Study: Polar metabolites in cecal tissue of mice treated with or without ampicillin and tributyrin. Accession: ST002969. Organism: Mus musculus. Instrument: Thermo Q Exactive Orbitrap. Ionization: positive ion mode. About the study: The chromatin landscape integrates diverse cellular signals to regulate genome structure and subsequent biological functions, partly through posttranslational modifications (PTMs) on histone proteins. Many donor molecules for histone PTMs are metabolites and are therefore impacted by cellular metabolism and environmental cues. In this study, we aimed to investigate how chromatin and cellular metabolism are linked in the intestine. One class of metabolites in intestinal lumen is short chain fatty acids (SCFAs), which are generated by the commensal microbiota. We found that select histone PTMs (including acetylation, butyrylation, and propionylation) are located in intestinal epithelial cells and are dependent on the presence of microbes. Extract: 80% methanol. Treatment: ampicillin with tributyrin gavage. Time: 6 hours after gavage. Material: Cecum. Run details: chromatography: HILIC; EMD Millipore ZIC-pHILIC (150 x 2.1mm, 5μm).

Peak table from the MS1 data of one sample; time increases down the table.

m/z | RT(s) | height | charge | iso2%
116.070 | 445 | 6.4e5 | - | -
135.101 | 445 | 2.9e5 | - | -
368.137 | 445 | 2.4e5 | - | -
86.071 | 445 | 1.1e5 | - | -
116.066 | 445 | 9.9e4 | - | -
503.118 | 445 | 4.8e5 | 1 | 6
463.176 | 445 | 7.3e4 | 1 | -
544.311 | 445 | 6.8e4 | 1 | -
121.039 | 447 | 7.1e5 | - | -
228.122 | 447 | 2.9e5 | - | -
118.122 | 447 | 2.0e5 | - | -
114.026 | 447 | 1.8e5 | - | -
307.143 | 447 | 1.3e5 | - | -
186.076 | 447 | 1.2e5 | - | -
152.022 | 447 | 9.1e4 | - | -
289.176 | 447 | 8.4e4 | - | -
117.102 | 447 | 8.4e4 | - | -
514.283 | 447 | 1.9e5 | 1 | -
136.048 | 449 | 1.7e5 | - | -
247.107 | 449 | 1.5e5 | - | -
213.052 | 449 | 7.3e4 | - | -
597.287 | 449 | 3.4e5 | 1 | 9
464.283 | 449 | 1.4e5 | 1 | -
72.974 | 451 | 4.8e5 | - | -
325.154 | 451 | 3.0e5 | - | -
59.061 | 451 | 2.8e5 | - | -
352.198 | 451 | 1.7e5 | - | -
155.093 | 451 | 1.2e5 | - | -
277.118 | 451 | 7.9e4 | - | -
125.107 | 451 | 7.4e4 | - | -
507.113 | 451 | 4.9e5 | 1 | 6
112.039 | 452 | 1.3e5 | - | -
632.172 | 453 | 5.0e5 | 1 | 8
180.102 | 454 | 1.7e5 | - | -
127.086 | 454 | 1.0e5 | - | -
60.081 | 454 | 8.6e4 | - | -
171.149 | 454 | 7.1e4 | - | -
546.193 | 455 | 2.2e5 | 1 | 5
210.114 | 456 | 4.3e5 | - | -
143.081 | 456 | 3.8e5 | - | -
114.091 | 456 | 3.5e5 | - | -
400.269 | 456 | 2.9e5 | - | -
193.088 | 456 | 2.3e5 | - | -
202.107 | 456 | 2.3e5 | - | -
209.118 | 456 | 1.3e5 | - | -
310.147 | 456 | 1.1e5 | - | -
208.097 | 456 | 9.8e4 | - | -
214.107 | 456 | 9.1e4 | - | -
154.097 | 456 | 7.5e4 | - | -
231.170 | 456 | 7.4e4 | - | -
56.050 | 458 | 1.7e5 | - | -
83.085 | 458 | 1.5e5 | - | -
328.152 | 458 | 1.2e5 | - | -
228.196 | 458 | 1.1e5 | - | -
196.097 | 458 | 1.1e5 | - | -
152.047 | 458 | 1.1e5 | - | -
240.142 | 458 | 1.1e5 | - | -
168.065 | 458 | 1.0e5 | - | -
185.128 | 458 | 9.7e4 | - | -
154.086 | 458 | 9.4e4 | - | -
58.065 | 458 | 9.1e4 | - | -
411.216 | 458 | 7.1e4 | - | -
468.307 | 458 | 1.8e5 | - | -
556.282 | 458 | 1.5e5 | - | -
541.095 | 458 | 1.3e5 | 1 | -
557.069 | 458 | 1.1e5 | 1 | -
478.221 | 458 | 9.1e4 | - | -
554.223 | 458 | 7.6e4 | 1 | -
181.053 | 460 | 2.8e5 | - | -
267.174 | 460 | 1.9e5 | - | -
105.066 | 460 | 1.5e5 | - | -
144.066 | 460 | 1.1e5 | - | -
172.043 | 460 | 8.5e4 | - | -
740.221 | 460 | 3.3e5 | 1 | 9
450.296 | 460 | 1.5e5 | 1 | -
460.250 | 460 | 7.0e4 | - | -
140.038 | 462 | 1.6e5 | - | -
176.092 | 462 | 1.1e5 | - | -
55.054 | 462 | 9.6e4 | - | -
465.206 | 462 | 4.0e5 | 1 | 7
463.222 | 462 | 2.7e5 | 1 | -
654.242 | 462 | 2.3e5 | 1 | 7
481.180 | 462 | 1.3e5 | 1 | 23
702.288 | 462 | 1.1e5 | 1 | 29
196.133 | 464 | 6.1e5 | 1 | -
433.134 | 464 | 4.0e5 | - | -
260.072 | 464 | 3.4e5 | 1 | -
144.982 | 464 | 3.3e5 | - | -
244.098 | 464 | 3.2e5 | - | -
392.221 | 464 | 2.5e5 | - | -
225.115 | 464 | 1.5e5 | - | -
433.203 | 464 | 1.4e5 | - | -
127.039 | 464 | 1.1e5 | - | -
204.087 | 464 | 8.1e4 | - | -
676.294 | 464 | 1.5e5 | 1 | 20
676.224 | 464 | 7.4e4 | 1 | -
535.200 | 464 | 6.8e4 | 1 | -
153.139 | 466 | 8.0e5 | 1 | -
138.055 | 466 | 4.6e5 | - | -
314.092 | 466 | 4.5e5 | 1 | -
242.113 | 466 | 4.1e5 | 1 | 7
146.118 | 466 | 2.3e5 | - | -
189.123 | 466 | 2.1e5 | - | -
184.118 | 466 | 1.7e5 | - | -
146.980 | 466 | 1.5e5 | - | -
169.133 | 466 | 1.2e5 | - | -
231.134 | 466 | 1.1e5 | - | -
189.069 | 466 | 9.4e4 | - | -
142.086 | 466 | 8.7e4 | - | -
168.096 | 466 | 7.7e4 | - | -
617.234 | 466 | 5.5e5 | 1 | 8
455.116 | 466 | 2.9e5 | 1 | 6
471.090 | 466 | 1.1e5 | - | -
387.181 | 467 | 1.5e5 | - | -
254.139 | 467 | 1.3e5 | - | -
233.113 | 467 | 1.2e5 | - | -
150.034 | 467 | 1.0e5 | - | -
273.144 | 467 | 8.1e4 | - | -
246.134 | 467 | 7.3e4 | - | -
624.286 | 468 | 1.2e5 | 1 | 9
90.055 | 469 | 5.9e5 | 1 | -
189.073 | 469 | 1.8e5 | - | -
60.081 | 469 | 8.3e4 | - | -
539.323 | 470 | 1.1e5 | 1 | -
276.181 | 471 | 2.4e5 | 1 | -
143.118 | 471 | 2.2e5 | - | -
271.092 | 471 | 1.2e5 | - | -
72.975 | 471 | 1.1e5 | - | -
124.039 | 471 | 8.8e4 | - | -
144.048 | 471 | 8.1e4 | - | -
166.086 | 471 | 7.7e4 | - | -
209.102 | 473 | 2.9e5 | 1 | 8
176.128 | 473 | 1.1e5 | - | -
226.128 | 473 | 9.7e4 | - | -
247.075 | 473 | 9.0e4 | - | -
521.159 | 474 | 9.6e4 | 1 | -
215.139 | 475 | 3.9e5 | 1 | -
139.098 | 475 | 2.9e5 | - | -
129.102 | 475 | 2.6e5 | 1 | -
115.075 | 475 | 7.6e4 | - | -
746.481 | 475 | 7.2e4 | 1 | 13
158.092 | 477 | 2.7e5 | - | -
120.102 | 477 | 1.9e5 | - | -
207.113 | 477 | 1.8e5 | - | -
209.092 | 477 | 1.4e5 | - | -
182.081 | 477 | 8.3e4 | - | -
173.128 | 479 | 3.4e5 | 1 | -
231.084 | 479 | 1.2e5 | - | -
569.292 | 481 | 6.8e5 | 1 | 6
453.217 | 481 | 8.9e4 | 1 | -
62.043 | 483 | 5.7e5 | - | -
505.179 | 483 | 1.8e5 | 1 | -
527.162 | 483 | 7.0e4 | 1 | -
102.066 | 485 | 6.1e5 | - | -
62.037 | 485 | 3.9e5 | - | -
253.093 | 485 | 2.6e5 | - | -
291.049 | 485 | 2.1e5 | - | -
275.075 | 485 | 1.9e5 | - | -
113.034 | 485 | 1.4e5 | - | -
90.091 | 487 | 6.2e5 | 1 | -
139.098 | 487 | 2.9e5 | - | -
325.139 | 487 | 2.0e5 | - | -
174.112 | 487 | 1.7e5 | - | -
85.028 | 487 | 1.3e5 | - | -
365.192 | 487 | 9.8e4 | - | -
356.155 | 487 | 8.7e4 | - | -
115.123 | 487 | 6.9e4 | - | -
127.123 | 489 | 7.6e5 | 1 | -
84.081 | 489 | 2.4e5 | - | -
695.378 | 489 | 6.0e5 | 1 | 10
480.278 | 489 | 1.4e5 | 1 | -
462.268 | 489 | 1.2e5 | 1 | -
516.299 | 489 | 1.1e5 | 1 | -
498.289 | 489 | 1.0e5 | 1 | -
59.061 | 490 | 3.8e5 | - | -
183.069 | 490 | 8.7e4 | - | -
115.086 | 490 | 7.0e4 | - | -
152.057 | 492 | 1.5e5 | - | -
477.103 | 493 | 7.9e4 | 1 | -
226.082 | 494 | 3.4e5 | - | -
124.039 | 494 | 1.4e5 | - | -
58.065 | 494 | 1.3e5 | - | -
231.134 | 494 | 1.3e5 | - | -
213.087 | 494 | 1.2e5 | - | -
253.118 | 494 | 8.3e4 | - | -
213.123 | 494 | 7.2e4 | - | -
649.330 | 495 | 1.1e5 | - | -
706.338 | 495 | 8.7e4 | - | -
240.098 | 496 | 1.3e5 | - | -
55.029 | 496 | 9.2e4 | - | -
379.295 | 496 | 7.7e4 | - | -
250.105 | 496 | 7.0e4 | - | -
308.197 | 496 | 6.8e4 | - | -
485.119 | 497 | 2.8e5 | 1 | 5
72.974 | 498 | 3.9e5 | - | -
219.134 | 498 | 2.3e5 | - | -
188.092 | 498 | 2.0e5 | - | -
103.086 | 498 | 1.2e5 | - | -
156.102 | 498 | 1.0e5 | - | -
352.132 | 498 | 9.4e4 | - | -
